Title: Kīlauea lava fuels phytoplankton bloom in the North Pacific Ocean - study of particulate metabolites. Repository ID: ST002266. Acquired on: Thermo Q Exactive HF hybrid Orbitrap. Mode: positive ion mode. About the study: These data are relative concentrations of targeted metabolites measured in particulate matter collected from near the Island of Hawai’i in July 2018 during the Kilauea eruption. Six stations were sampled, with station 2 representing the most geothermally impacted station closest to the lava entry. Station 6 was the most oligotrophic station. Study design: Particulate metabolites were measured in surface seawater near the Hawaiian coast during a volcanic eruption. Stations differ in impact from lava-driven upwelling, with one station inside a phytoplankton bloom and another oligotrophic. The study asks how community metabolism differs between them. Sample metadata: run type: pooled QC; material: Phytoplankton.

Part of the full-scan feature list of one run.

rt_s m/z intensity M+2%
174 173.9587 3.9e4 -
174 329.0397 3.6e4 -
174 146.0934 7.5e4 -
174 148.5224 5.9e4 -
174 177.1324 5.3e4 -
175 99.5316 4.1e5 -
175 402.2335 1.3e5 -
175 329.1343 6.3e4 -
176 255.9442 5.9e4 -
176 99.0141 7.7e4 -
176 260.1508 5.9e4 -
176 171.1015 4.6e4 -
176 141.9833 7.6e4 -
176 180.5745 4.7e4 -
177 94.5472 9.3e4 -
177 127.1119 3.5e4 -
177 124.0413 2.8e5 -
177 171.1012 4.0e4 -
177 222.6215 5.9e4 -
178 172.9959 4.1e4 -
178 186.1182 7.4e4 -
178 141.9834 7.2e4 -
179 107.0706 1.1e5 -
179 180.1594 1.0e5 -
179 185.1148 7.2e5 -
179 208.1907 1.9e5 -
179 190.0321 1.3e5 -
179 141.9834 7.7e4 -
180 164.1363 7.8e4 -
180 207.0586 7.0e4 -
180 252.1165 4.7e4 -
180 111.5219 4.2e4 -
180 99.0141 7.2e4 -
181 325.1757 1.6e5 -
182 124.0413 2.7e5 -
182 416.2126 6.0e4 -
182 171.1014 3.9e4 -
183 180.5742 3.9e4 -
184 122.0195 4.0e5 -
184 216.0954 1.6e5 -
184 99.0140 7.1e4 -
184 183.9884 5.7e4 -
184 222.6211 5.1e4 -
184 158.5489 4.5e4 -
184 219.0787 4.3e4 -
185 196.0906 8.5e5 -
185 150.0851 8.3e5 -
185 241.1484 3.9e4 -
185 151.0885 7.4e4 -
185 178.0800 7.3e4 -
185 141.9835 7.0e4 -
185 149.0789 4.5e4 -
185 111.5220 3.7e4 -
186 218.0725 2.0e5 -
186 197.0940 8.7e4 -
187 99.0140 5.9e4 -
187 150.0142 4.2e5 -
187 216.0955 1.5e5 -
187 214.1150 4.3e4 -
188 124.0413 2.6e5 -
188 141.9834 6.7e4 -
189 222.0985 4.3e4 -
189 263.9259 4.1e4 -
190 141.9833 6.1e4 -
191 119.0858 4.5e4 -
191 111.5221 3.8e4 -
191 273.1267 4.3e4 -
191 171.1015 3.9e4 -
191 439.1014 1.2e5 -
191 141.9833 6.1e4 -
192 214.0635 4.2e4 -
194 214.1102 7.7e4 -
195 243.2067 1.2e5 -
196 180.5745 3.6e4 -
197 176.0134 2.1e5 -
197 393.1529 6.1e4 -
197 222.6216 4.6e4 -
198 120.0238 9.2e5 -
198 124.0413 2.4e5 -
198 216.0957 1.2e5 -
198 334.1397 4.2e4 -
199 213.2835 4.3e4 -
199 214.9000 3.8e4 -
201 120.0238 8.9e5 -
201 180.5746 3.5e4 -
202 111.5221 4.5e4 -
202 124.0413 2.5e5 -
203 111.5221 3.7e4 -
204 158.0029 7.1e5 -
204 141.9834 6.5e4 -
205 216.0961 1.2e5 -
207 120.0238 8.6e5 -
207 111.5221 5.3e4 -
207 167.0272 3.6e4 -
207 171.1015 3.7e4 -
208 124.0414 2.5e5 -
208 99.0141 6.4e4 -
208 222.6214 4.6e4 -
209 120.0238 8.5e5 -
209 94.5462 1.1e5 -
209 416.2279 3.9e4 -
210 111.5216 3.9e4 -
210 111.0920 7.6e4 -
212 172.9963 4.6e4 -
213 103.0506 3.7e4 -
214 111.5219 3.7e4 -
214 109.0420 3.7e4 -
214 120.0238 7.9e5 -
214 418.5525 4.0e4 -
214 171.1012 3.5e4 -
215 163.0389 1.4e5 -
215 228.1051 6.9e4 -
215 329.0397 3.7e4 -
215 216.0953 1.5e5 -
215 273.1672 7.2e4 -
215 251.1853 6.1e4 -
215 180.5742 4.3e4 -
216 94.5461 1.3e5 -
216 214.0639 5.5e4 -
216 222.6214 4.9e4 -
216 188.5634 1.8e5 -
216 234.0342 7.2e4 -
216 124.0413 2.5e5 -
217 243.0441 2.1e5 -
217 226.0454 9.4e4 -
217 276.0192 6.6e4 -
217 254.0698 4.4e4 -
217 148.0519 3.7e4 -
217 262.9875 8.7e4 -
217 234.9926 8.4e4 -
217 111.5221 4.7e4 -
217 216.0953 1.4e5 -
217 227.0665 8.0e4 -
217 259.0164 6.0e4 -
217 249.0614 5.5e4 -
217 220.0281 4.1e4 -
218 91.0280 1.1e5 -
218 123.0449 5.4e4 -
218 213.2837 3.8e4 -
218 214.8997 3.8e4 -
218 415.2537 2.0e5 -
218 437.2358 1.2e5 -
218 105.0339 5.0e4 -
219 460.3117 1.1e5 -
219 111.0205 4.8e5 -
220 214.1155 4.1e4 -
220 180.5742 3.5e4 -
220 188.5634 1.8e5 -
220 241.1045 5.3e4 -
221 156.9906 2.2e5 -
221 216.0956 1.3e5 -
221 120.0238 7.4e5 -
221 111.5221 4.6e4 -
221 94.5463 1.2e5 -
221 206.0448 8.3e4 -
222 214.9000 4.4e4 -
222 185.1172 3.9e4 -
223 111.0206 5.1e5 -
223 171.1014 3.5e4 -
223 120.0238 7.5e5 -
223 433.0295 9.2e4 -
224 446.2597 1.4e5 -
224 173.0809 1.6e5 -
224 111.5219 5.6e4 -
225 217.1070 6.9e5 -
225 234.1336 1.7e5 -
225 155.0702 6.3e4 -
225 239.0890 2.7e5 -
225 262.1649 1.4e5 -
225 141.9834 6.7e4 -
225 213.2835 4.5e4 -
226 99.0141 5.8e4 -
226 196.5497 3.8e4 -
226 279.1703 7.0e4 -
227 222.6218 4.9e4 -
227 111.5220 4.0e4 -
227 94.5465 1.3e5 -
228 180.5744 4.0e4 -
229 124.0413 2.4e5 -
229 460.2390 7.9e4 -
230 120.0238 6.6e5 -
230 111.5221 4.9e4 -
232 94.5461 1.4e5 -
232 172.9963 4.7e4 -
232 120.0238 6.7e5 -
232 111.5220 4.3e4 -
233 111.0206 4.8e5 -
233 123.0456 4.0e4 -
233 151.0914 1.2e5 -
233 157.0859 4.5e4 -
234 236.1128 1.1e5 -
234 98.9846 7.8e4 -
234 159.0652 6.4e4 -
234 231.1227 4.9e4 -
234 241.0682 3.9e4 -
234 329.1496 3.7e4 -
234 183.0781 1.2e5 -
234 157.1699 3.6e4 -
235 124.0413 2.3e5 -
235 109.1015 2.1e5 -
235 217.1910 8.8e4 -
235 155.1066 8.5e4 -
235 172.1331 4.4e5 -
235 148.0726 4.9e4 -
235 188.5634 1.6e5 -
235 152.1070 4.8e4 -
235 173.1172 3.5e4 -
236 120.0238 6.0e5 -
236 111.0205 4.9e5 -
236 233.1859 4.0e5 -
236 124.1122 2.5e5 -
236 210.1100 2.3e5 -
236 153.0910 1.4e5 -
236 171.1013 4.1e4 -
236 267.1015 3.7e4 -
236 188.1281 8.0e5 -
236 142.1226 4.7e5 -
236 125.0962 1.5e5 -
236 146.0600 7.4e4 -
236 135.0805 6.8e4 -
236 107.0859 9.9e4 -
236 152.0164 4.8e4 -
237 111.5219 4.4e4 -
237 111.5379 4.3e4 -
237 292.0265 4.2e4 -
238 222.6214 4.7e4 -
238 94.5463 1.2e5 -
238 130.1591 5.7e4 -
238 227.1480 1.6e5 -
240 162.0549 5.7e4 -
240 99.0141 5.3e4 -
240 111.5221 4.5e4 -
241 94.5464 1.4e5 -
242 418.2466 6.4e4 -
243 111.5377 3.7e4 -
244 212.1183 1.1e5 -
244 111.0205 5.3e5 -
245 102.0273 4.3e4 -
245 111.5380 3.9e4 -
245 174.1488 5.3e4 -
246 94.5460 1.4e5 -
247 123.0456 4.0e4 -
247 188.5634 1.6e5 -
247 176.9916 5.1e4 -
247 260.1282 4.3e4 -
248 120.0238 5.9e5 -
248 94.5461 1.3e5 -
248 182.0669 7.1e4 -
248 102.0410 3.8e4 -
248 124.0413 2.2e5 -
248 459.2801 1.5e5 -
248 111.9847 1.2e5 -
249 481.2621 9.6e4 -
249 504.3381 9.1e4 -
250 279.1703 1.1e5 -
251 157.0857 4.1e4 -
251 233.9666 6.3e4 -
252 156.9906 2.3e5 -
252 111.0205 5.4e5 -
252 94.5460 1.4e5 -
252 373.2447 6.7e4 -
253 123.0456 4.9e4 -
253 490.2860 1.3e5 -
254 216.0961 1.0e5 -
254 111.5222 5.5e4 -
254 171.1011 4.3e4 -
254 174.9946 1.4e5 -
254 94.5465 1.3e5 -
254 349.2234 2.2e5 -
255 214.0696 5.4e4 -
255 157.0857 3.8e4 -
255 130.0081 4.6e5 -
255 99.0141 4.4e4 -
255 405.1350 2.6e5 -
255 252.0802 2.3e5 -
255 382.1496 1.8e5 -
255 231.5669 9.2e4 -
255 382.1561 4.7e4 -
255 111.5379 4.0e4 -
256 377.1455 5.7e4 -
256 467.1057 5.6e4 -
256 160.0304 1.0e5 -
256 124.0432 1.9e5 -
257 111.5221 4.6e4 -
257 153.0546 9.4e4 -
257 123.0457 5.8e4 -
258 94.5463 1.2e5 -
258 188.5634 1.7e5 -
258 120.0238 5.1e5 -
258 222.1125 1.5e5 -
258 122.9697 4.4e4 -
258 111.5377 4.1e4 -
259 145.9792 4.3e5 -
259 156.9906 2.4e5 -
259 189.9798 2.0e5 -
259 504.2652 9.3e4 -
259 147.9772 2.0e5 -
259 191.9779 1.0e5 -
259 146.9686 9.8e4 -
259 99.0140 5.2e4 -
259 146.9662 5.0e4 -
259 119.0857 4.3e4 -
259 107.0495 4.2e4 -
259 146.9935 4.2e4 -
259 94.5460 1.4e5 -
259 144.5328 9.3e4 -
259 222.6213 8.3e4 -
259 158.9977 8.0e4 -
259 146.5216 4.7e4 -
259 147.4410 4.2e4 -
259 131.9618 4.0e4 -
260 137.9875 4.6e5 -
260 145.4334 8.7e4 -
260 109.5244 3.7e4 -
260 135.9922 3.7e4 -
261 311.1236 4.3e4 -
261 190.0582 3.6e4 -
261 157.0858 3.8e4 -
262 99.0141 4.8e4 -
262 94.5463 1.3e5 -
264 113.0170 4.2e4 -
264 111.5218 5.4e4 -
264 157.0853 3.6e4 -
265 94.5463 1.4e5 -
265 102.0275 5.0e4 -
265 274.0897 3.5e4 -
266 99.0138 4.6e4 -
266 195.0877 5.2e4 -
266 111.5219 4.6e4 -
266 276.1230 6.3e4 -
266 123.0457 5.8e4 -
267 94.5463 1.3e5 -
267 295.1753 3.5e4 -
267 303.1640 2.2e5 -
267 589.3561 1.5e5 -
267 612.4319 6.1e4 -
267 549.3639 5.4e4 -
267 641.2980 3.7e4 -
267 188.5634 2.4e5 -
267 462.2729 1.0e5 -
267 99.0141 4.4e4 -
268 111.5380 4.2e4 -
268 169.9773 5.9e5 -
268 120.0238 4.5e5 -
268 260.0013 2.0e5 -
268 111.5221 6.0e4 -
269 111.0206 5.3e5 -
269 156.9907 2.2e5 -
269 294.1548 5.9e4 -
269 124.0413 2.0e5 -
269 322.1862 6.1e4 -
269 170.4693 8.9e4 -
269 280.1755 5.4e4 -
269 285.1308 4.9e4 -
269 119.0857 3.6e4 -
270 120.0238 4.4e5 -
270 102.0410 4.6e4 -
270 283.1654 4.3e4 -
270 520.3333 8.6e5 4
270 503.3066 1.0e5 -
270 525.2886 6.2e4 -
270 548.3648 4.7e4 -
271 111.5379 4.1e4 -
271 188.5635 1.9e5 -
271 94.5465 1.3e5 -
271 157.0858 4.0e4 -
271 111.5221 3.7e4 -
272 177.1275 3.6e4 -
272 151.0965 4.9e4 -
273 158.0029 6.6e5 -
273 249.1537 1.7e5 -
273 232.1270 6.0e4 -
274 144.9934 3.7e4 -
274 111.5221 6.4e4 -
275 534.3126 1.1e5 -
275 171.1015 3.6e4 -
275 158.0029 6.7e5 -
276 94.5460 1.4e5 -
277 381.1375 7.6e4 -
277 340.2596 4.0e4 -
277 157.0856 3.8e4 -
277 111.5379 3.8e4 -
278 124.0434 1.6e5 -
278 111.0206 5.5e5 -
279 156.9907 2.2e5 -
279 111.5222 5.6e4 -
279 188.5634 2.0e5 -
279 94.5468 1.4e5 -
279 158.0029 7.1e5 -
280 123.0458 9.0e4 -
280 94.5463 1.2e5 -
280 548.2915 4.9e4 -
282 193.1020 7.1e4 -
282 99.0141 4.8e4 -
283 103.9559 2.5e5 -
283 156.9907 2.4e5 -
283 120.0238 3.5e5 -
284 111.0206 5.2e5 -
284 222.6227 4.5e4 -
284 157.0858 3.9e4 -
